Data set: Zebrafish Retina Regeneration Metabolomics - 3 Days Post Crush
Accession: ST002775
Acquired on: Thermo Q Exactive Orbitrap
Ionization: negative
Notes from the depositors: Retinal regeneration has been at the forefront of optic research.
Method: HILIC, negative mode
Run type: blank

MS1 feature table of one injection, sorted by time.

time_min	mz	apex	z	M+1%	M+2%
10.92	68.013	1.1e5	-	-	-
10.93	157.970	3.5e4	-	-	-
10.93	124.039	3.1e4	-	-	-
10.93	144.074	2.9e4	-	-	-
10.95	112.039	5.9e4	-	-	-
10.95	124.003	4.4e4	-	-	-
10.95	128.004	4.3e4	-	-	-
10.95	302.964	3.0e4	-	-	-
10.95	278.001	2.7e4	-	-	-
10.95	238.976	2.3e4	-	-	-
10.95	82.002	2.3e4	-	-	-
10.95	312.850	2.1e4	-	-	-
10.95	130.087	2.1e4	-	-	-
10.95	187.134	2.0e4	-	-	-
10.97	101.980	1.5e5	-	-	-
10.97	108.019	1.0e5	-	-	-
10.97	92.024	4.5e4	-	-	-
10.97	132.056	4.4e4	-	-	-
10.97	168.986	3.3e4	-	-	-
10.97	336.952	3.1e4	-	-	-
10.97	148.969	2.6e4	-	-	-
10.97	179.071	2.2e4	-	-	-
10.97	478.935	2.2e4	-	-	-
10.99	148.051	5.8e4	-	-	-
10.99	152.043	2.2e4	-	-	-
11.00	119.032	3.4e4	-	-	-
11.00	412.897	3.2e4	-	-	-
11.00	330.894	2.9e4	-	-	-
11.00	408.871	2.6e4	-	-	-
11.00	136.015	2.3e4	-	-	-
11.02	274.892	3.2e4	-	-	-
11.02	224.023	3.1e4	-	-	-
11.02	208.098	2.3e4	-	-	-
11.02	211.170	2.2e4	-	-	-
11.04	247.171	2.6e4	-	-	-
11.06	209.004	4.7e4	-	-	-
11.06	146.053	2.7e4	-	-	-
11.06	113.035	2.5e4	-	-	-
11.06	158.072	2.5e4	-	-	-
11.06	418.914	2.3e4	-	-	-
